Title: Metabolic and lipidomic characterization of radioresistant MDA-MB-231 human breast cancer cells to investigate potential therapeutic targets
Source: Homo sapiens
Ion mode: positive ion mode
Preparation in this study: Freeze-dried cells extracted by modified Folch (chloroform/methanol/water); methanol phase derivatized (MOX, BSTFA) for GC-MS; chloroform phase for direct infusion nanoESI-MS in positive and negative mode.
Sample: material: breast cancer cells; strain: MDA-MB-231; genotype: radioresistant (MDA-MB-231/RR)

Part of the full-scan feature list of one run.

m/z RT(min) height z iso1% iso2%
576.7 1.53 1.8e4 - - -
608.7 1.53 1.7e4 - - -
785.2 1.53 2.3e4 - - -
611.0 1.53 2.3e4 1 63 -
595.0 1.53 2.1e4 - - -
609.0 1.53 1.9e4 - - -
720.5 1.53 1.9e4 1 60 -
609.7 1.53 1.7e4 - - -
802.2 1.53 3.1e4 - - -
758.6 1.53 2.9e4 1 69 -
578.7 1.53 2.7e4 1 43 -
594.9 1.53 2.6e4 1 55 -
584.9 1.53 2.5e4 1 43 -
720.3 1.53 2.5e4 1 46 -
818.5 1.53 2.4e4 - - -
782.5 1.53 2.2e4 1 60 -
610.7 1.53 2.1e4 - - -
790.0 1.53 2.0e4 - - -
579.6 1.53 1.7e4 - - -
810.5 1.53 1.7e4 1 78 -
576.9 1.53 1.7e4 - - -
576.1 1.53 1.7e4 - - -
578.9 1.53 2.7e4 1 30 -
820.1 1.53 2.4e4 - - -
593.0 1.53 2.2e4 - - -
804.3 1.54 3.3e4 - - -
461.9 1.54 2.2e4 1 40 -
1013.6 1.55 3.0e4 1 50 -
758.4 1.55 2.2e4 - - -
1009.8 1.55 1.7e4 - - -
746.5 1.55 1.9e4 - - -
819.2 1.55 3.4e4 - - -
818.6 1.55 2.8e4 1 79 -
563.2 1.55 2.1e4 - - -
762.6 1.55 1.9e4 - - -
790.6 1.55 1.8e4 1 40 -
805.2 1.55 1.7e4 - - -
595.5 1.55 1.7e4 - - -
759.7 1.55 1.7e4 - - -
804.0 1.56 2.9e4 - - -
782.6 1.56 2.6e4 - - -
734.6 1.56 1.8e4 - - -
817.7 1.56 1.6e4 - - -
733.8 1.58 1.7e4 - - -
532.7 1.58 1.7e4 - - -
585.4 1.58 1.9e4 - - -
785.3 1.58 1.7e4 - - -
720.5 1.59 3.1e4 - - -
784.6 1.59 1.9e4 - - -
820.2 1.59 1.9e4 - - -
625.1 1.59 1.8e4 1 59 -
703.5 1.59 1.8e4 - - -
611.6 1.59 1.7e4 - - -
593.3 1.59 1.7e4 - - -
594.6 1.59 2.5e4 - - -
610.7 1.59 2.4e4 - - -
759.9 1.59 2.4e4 - - -
578.9 1.59 2.2e4 - - -
762.1 1.59 1.9e4 - - -
592.4 1.59 1.8e4 - - -
732.6 1.59 3.3e4 - - -
578.3 1.59 2.5e4 - - -
610.4 1.59 2.0e4 - - -
785.7 1.59 1.8e4 - - -
804.5 1.60 3.2e4 1 40 -
611.0 1.60 3.1e4 1 55 -
611.3 1.60 3.1e4 1 45 -
594.9 1.60 3.1e4 - - -
609.1 1.60 2.9e4 - - -
1013.5 1.60 2.8e4 1 66 -
758.8 1.60 2.7e4 - - -
818.2 1.60 2.4e4 - - -
532.2 1.60 2.2e4 - - -
608.3 1.60 2.2e4 - - -
593.5 1.60 2.2e4 - - -
785.9 1.60 2.2e4 - - -
834.2 1.60 2.2e4 1 63 -
608.6 1.60 2.2e4 - - -
734.5 1.60 2.1e4 - - -
818.0 1.60 2.0e4 - - -
626.9 1.60 2.0e4 - - -
590.9 1.60 1.9e4 1 53 -
606.9 1.60 1.9e4 - - -
720.2 1.60 1.9e4 - - -
816.5 1.60 1.9e4 - - -
624.9 1.60 1.9e4 1 58 -
816.8 1.60 1.8e4 - - -
823.1 1.60 1.8e4 1 59 -
817.1 1.60 1.8e4 - - -
768.5 1.60 1.8e4 - - -
626.5 1.60 1.7e4 - - -
607.3 1.60 1.7e4 - - -
624.7 1.60 1.7e4 - - -
704.5 1.60 1.7e4 - - -
746.5 1.60 1.7e4 - - -
594.1 1.60 1.7e4 - - -
816.0 1.60 1.7e4 - - -
784.9 1.60 1.7e4 - - -
782.7 1.60 1.7e4 - - -
522.7 1.60 1.6e4 - - -
